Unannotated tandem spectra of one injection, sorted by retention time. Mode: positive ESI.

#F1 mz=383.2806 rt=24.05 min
118.063 (I=999)  345.219 (I=891)  144.084 (I=846)  381.193 (I=783)  329.191 (I=711)  268.193 (I=702)  271.159 (I=684)  301.276 (I=657)  338.189 (I=612)  339.335 (I=558)  297.115 (I=531)  365.313 (I=531)  132.073 (I=522)  123.107 (I=504)  174.125 (I=504)  289.092 (I=495)  111.076 (I=486)  298.142 (I=477)

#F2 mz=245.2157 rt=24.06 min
130.159 (I=999)  116.050 (I=407)  131.161 (I=100)

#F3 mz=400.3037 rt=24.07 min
271.154 (I=999)  398.366 (I=272)  383.280 (I=190)  272.155 (I=172)  382.332 (I=87)  103.051 (I=86)  119.077 (I=77)  132.095 (I=68)  277.219 (I=61)  121.072 (I=60)  118.071 (I=45)

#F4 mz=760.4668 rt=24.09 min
760.458 (I=999)  577.426 (I=816)  105.069 (I=579)  743.435 (I=394)  744.440 (I=226)  639.371 (I=154)  578.427 (I=144)  371.085 (I=68)  448.274 (I=58)  640.377 (I=55)  373.221 (I=44)  106.075 (I=44)  745.440 (I=33)

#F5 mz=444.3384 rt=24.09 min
444.334 (I=999)  315.181 (I=675)  442.254 (I=274)  427.302 (I=269)  316.183 (I=206)  313.099 (I=175)  371.240 (I=163)  372.242 (I=138)  357.222 (I=99)  277.216 (I=96)  314.102 (I=95)  317.193 (I=77)  442.389 (I=73)  272.188 (I=60)  267.090 (I=55)  273.188 (I=52)  301.159 (I=51)  428.297 (I=49)

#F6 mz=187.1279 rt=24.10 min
106.067 (I=999)  144.085 (I=999)  128.048 (I=841)  103.049 (I=831)  118.063 (I=820)  102.040 (I=536)  148.072 (I=515)  91.059 (I=463)  171.080 (I=452)  94.059 (I=431)  146.089 (I=421)  145.088 (I=389)  143.091 (I=379)  135.969 (I=368)  115.046 (I=305)  132.082 (I=305)  119.065 (I=284)  173.077 (I=263)

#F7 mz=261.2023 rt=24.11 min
261.199 (I=999)  117.055 (I=76)  116.050 (I=73)  130.152 (I=67)  103.043 (I=66)  206.090 (I=66)  109.025 (I=61)  93.053 (I=59)  131.170 (I=52)  172.110 (I=50)  193.084 (I=50)  107.085 (I=46)  120.078 (I=46)  104.042 (I=37)  161.145 (I=35)  138.062 (I=32)  130.074 (I=26)  118.071 (I=21)

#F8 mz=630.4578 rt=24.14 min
444.337 (I=999)  445.339 (I=358)  372.242 (I=246)  332.210 (I=87)  373.240 (I=80)  105.070 (I=73)  446.336 (I=65)  388.273 (I=47)  611.346 (I=45)

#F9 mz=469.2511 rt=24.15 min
469.255 (I=999)  467.340 (I=483)  318.222 (I=382)  356.150 (I=202)  275.145 (I=188)  331.207 (I=178)  422.216 (I=174)  389.210 (I=158)  280.691 (I=148)  413.295 (I=142)  319.207 (I=136)  91.049 (I=135)  303.155 (I=133)  339.189 (I=123)  372.252 (I=123)  439.258 (I=119)  315.183 (I=117)  387.280 (I=117)

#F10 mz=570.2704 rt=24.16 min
469.256 (I=999)  339.098 (I=561)  331.209 (I=538)  570.264 (I=528)  512.208 (I=404)  332.220 (I=183)  568.362 (I=109)  513.221 (I=107)  347.241 (I=99)  280.191 (I=94)  421.260 (I=86)  470.256 (I=81)  397.266 (I=76)  337.109 (I=73)  371.224 (I=69)  553.361 (I=69)  340.132 (I=65)  514.211 (I=62)

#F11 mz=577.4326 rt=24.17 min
559.381 (I=999)  560.398 (I=417)  448.274 (I=256)  447.263 (I=245)  278.206 (I=229)  441.180 (I=201)  429.263 (I=195)  338.246 (I=184)  308.116 (I=183)  277.222 (I=180)  471.247 (I=180)  336.253 (I=175)  490.301 (I=166)  133.084 (I=161)  387.284 (I=155)  546.362 (I=149)  295.212 (I=146)  119.045 (I=144)

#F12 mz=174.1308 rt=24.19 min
117.061 (I=999)  132.081 (I=839)  118.067 (I=664)  115.052 (I=594)  104.045 (I=587)  103.047 (I=538)  106.065 (I=503)  129.049 (I=307)  120.107 (I=272)  143.073 (I=259)  128.054 (I=251)  91.049 (I=203)  144.078 (I=203)  133.100 (I=189)  116.933 (I=182)  92.893 (I=168)  116.049 (I=154)

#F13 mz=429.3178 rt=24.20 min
427.406 (I=999)  411.309 (I=968)  385.261 (I=907)  412.155 (I=776)  105.064 (I=707)  387.259 (I=707)  328.239 (I=668)  393.263 (I=653)  338.295 (I=645)  311.295 (I=569)  119.080 (I=561)  271.221 (I=530)  383.174 (I=530)  106.081 (I=500)  279.147 (I=469)  117.066 (I=461)  265.157 (I=453)  269.190 (I=446)

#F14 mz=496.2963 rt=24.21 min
347.254 (I=999)  132.076 (I=769)  118.061 (I=406)  174.130 (I=365)  348.258 (I=295)  331.219 (I=267)  327.304 (I=142)  494.421 (I=142)  494.290 (I=141)  372.252 (I=139)  117.064 (I=135)  479.277 (I=120)  145.088 (I=116)  383.307 (I=115)  133.080 (I=104)  106.072 (I=97)  346.155 (I=96)  146.093 (I=91)

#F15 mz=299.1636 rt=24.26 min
272.711 (I=999)  55.050 (I=945)  286.162 (I=945)  105.076 (I=890)  130.060 (I=890)  284.154 (I=890)  148.066 (I=872)  255.100 (I=872)  119.948 (I=836)  108.055 (I=781)  265.023 (I=726)  288.141 (I=708)  174.124 (I=690)  135.014 (I=672)  257.097 (I=672)  104.039 (I=636)  281.205 (I=636)  145.070 (I=618)

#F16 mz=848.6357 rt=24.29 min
848.638 (I=999)  347.249 (I=684)  833.613 (I=650)  832.598 (I=596)  291.220 (I=308)  466.341 (I=261)  387.277 (I=237)  632.425 (I=230)  399.254 (I=227)  421.230 (I=224)  299.262 (I=213)  355.068 (I=207)  457.256 (I=203)  567.287 (I=186)  319.185 (I=180)  831.632 (I=173)  314.111 (I=169)  449.270 (I=166)

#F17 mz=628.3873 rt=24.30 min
507.296 (I=999)  105.066 (I=772)  611.354 (I=763)  444.337 (I=686)  429.316 (I=300)  612.359 (I=218)  403.233 (I=214)  508.312 (I=199)  463.254 (I=168)  628.389 (I=155)  372.237 (I=154)  626.362 (I=135)  373.216 (I=127)  347.242 (I=111)  374.220 (I=101)  613.400 (I=96)  103.050 (I=90)  269.158 (I=85)

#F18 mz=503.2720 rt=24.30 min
290.119 (I=999)  503.274 (I=755)  330.151 (I=377)  291.118 (I=218)  488.246 (I=209)  333.199 (I=202)  316.149 (I=92)  331.149 (I=92)  487.246 (I=89)  332.177 (I=77)  292.122 (I=77)  283.174 (I=68)  261.195 (I=66)  314.107 (I=66)  288.145 (I=64)  315.187 (I=64)  391.227 (I=64)  386.227 (I=62)

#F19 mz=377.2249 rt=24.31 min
377.226 (I=999)  321.196 (I=326)  291.155 (I=145)  106.066 (I=92)  322.200 (I=82)  319.173 (I=67)  375.209 (I=59)  174.129 (I=58)  118.069 (I=55)  347.177 (I=49)  371.253 (I=46)  134.095 (I=43)  289.169 (I=41)  320.181 (I=38)  331.200 (I=36)  332.206 (I=35)  360.043 (I=34)  364.142 (I=32)

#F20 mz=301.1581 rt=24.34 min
117.067 (I=999)  115.052 (I=897)  103.051 (I=456)  91.050 (I=290)  116.057 (I=207)  272.170 (I=158)  145.066 (I=139)  111.044 (I=131)  106.074 (I=114)  102.046 (I=104)  260.142 (I=104)  142.066 (I=101)  286.257 (I=101)  263.151 (I=99)  134.089 (I=91)  277.162 (I=91)  144.050 (I=85)  208.092 (I=85)

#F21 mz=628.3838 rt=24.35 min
105.068 (I=999)  507.294 (I=939)  611.359 (I=581)  628.382 (I=373)  444.342 (I=284)  508.304 (I=255)  612.365 (I=249)  403.227 (I=227)  373.220 (I=216)  313.181 (I=146)  509.304 (I=142)  106.069 (I=105)  626.394 (I=96)  121.060 (I=91)  463.264 (I=70)  445.350 (I=70)  625.391 (I=63)  570.279 (I=56)

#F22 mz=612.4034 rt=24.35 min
415.306 (I=999)  397.293 (I=248)  416.318 (I=234)  362.172 (I=81)  174.132 (I=58)  445.251 (I=53)  273.164 (I=50)  398.284 (I=49)  425.230 (I=47)  415.097 (I=46)  417.332 (I=45)

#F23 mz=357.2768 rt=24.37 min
355.389 (I=999)  331.223 (I=965)  287.695 (I=931)  348.236 (I=855)  272.700 (I=703)  355.083 (I=686)  355.190 (I=677)  323.203 (I=660)  340.090 (I=584)  275.162 (I=542)  317.181 (I=533)  344.229 (I=482)  340.216 (I=474)  294.092 (I=466)  292.181 (I=457)  131.083 (I=449)  134.090 (I=449)  293.171 (I=449)

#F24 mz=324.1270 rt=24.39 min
324.130 (I=999)  242.052 (I=94)  117.062 (I=70)  137.004 (I=54)  322.229 (I=53)  118.062 (I=41)  122.038 (I=38)  266.165 (I=37)  308.694 (I=37)  97.004 (I=36)  279.174 (I=36)  139.070 (I=32)  300.080 (I=30)  317.151 (I=30)  109.018 (I=29)  96.075 (I=29)  98.055 (I=29)  307.139 (I=28)

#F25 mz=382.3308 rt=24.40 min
380.327 (I=999)  380.177 (I=471)  144.080 (I=463)  347.247 (I=425)  97.076 (I=337)  298.249 (I=310)  297.134 (I=306)  349.262 (I=279)  281.151 (I=268)  367.257 (I=268)  361.200 (I=260)  332.202 (I=257)  263.136 (I=241)  319.185 (I=237)  272.116 (I=226)  366.127 (I=222)  364.063 (I=218)  374.250 (I=218)

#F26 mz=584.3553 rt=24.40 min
463.270 (I=999)  105.068 (I=783)  359.205 (I=441)  567.329 (I=407)  464.270 (I=386)  568.338 (I=203)  311.301 (I=164)  373.219 (I=154)  401.220 (I=129)  569.301 (I=129)  133.081 (I=116)  415.225 (I=115)  582.305 (I=114)  106.071 (I=107)  524.233 (I=104)  313.189 (I=102)  465.262 (I=101)  355.087 (I=97)

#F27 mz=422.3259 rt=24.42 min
420.359 (I=999)  387.272 (I=311)  309.230 (I=189)  385.269 (I=179)  371.246 (I=171)  349.198 (I=159)  406.243 (I=148)  299.145 (I=146)  377.114 (I=142)  303.146 (I=140)  394.340 (I=138)  282.213 (I=134)  373.259 (I=134)  312.155 (I=130)  356.237 (I=130)  335.210 (I=122)  310.227 (I=120)  386.249 (I=120)

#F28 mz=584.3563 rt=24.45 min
463.272 (I=999)  105.067 (I=706)  359.209 (I=653)  567.332 (I=262)  464.268 (I=226)  582.330 (I=100)  360.214 (I=87)  373.219 (I=85)  568.316 (I=71)  269.154 (I=64)  329.181 (I=55)  121.072 (I=52)  315.179 (I=48)  314.185 (I=47)  371.233 (I=47)  319.185 (I=47)  419.231 (I=44)  385.219 (I=43)

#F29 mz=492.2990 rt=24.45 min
319.179 (I=999)  331.213 (I=541)  492.296 (I=482)  490.283 (I=465)  347.247 (I=358)  476.261 (I=325)  320.181 (I=294)  348.259 (I=231)  477.264 (I=224)  332.222 (I=210)  118.065 (I=187)  289.149 (I=130)  174.125 (I=127)  475.249 (I=121)  345.231 (I=116)  146.060 (I=107)  321.166 (I=90)  293.157 (I=86)

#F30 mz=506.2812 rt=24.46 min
506.281 (I=999)  450.219 (I=410)  361.227 (I=248)  319.181 (I=226)  451.214 (I=170)  435.192 (I=163)  492.263 (I=101)  320.182 (I=89)  476.228 (I=83)  420.176 (I=76)  421.175 (I=72)  490.286 (I=69)  419.168 (I=66)  362.231 (I=62)  331.194 (I=55)  289.141 (I=52)  388.175 (I=52)  132.076 (I=50)

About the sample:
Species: Bacteria (unidentified marine isolate)
Acquired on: micrOTOF-Q II
Study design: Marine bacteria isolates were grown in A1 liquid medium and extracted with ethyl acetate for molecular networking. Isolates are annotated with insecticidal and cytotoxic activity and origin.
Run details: setting: cnidarian-associated; material: bacterial culture extract; extract: ethyl acetate; method: C18 reverse phase, ESI positive, micrOTOF-Q II; insecticidal activity class: C; medium: A1 liquid medium
Study: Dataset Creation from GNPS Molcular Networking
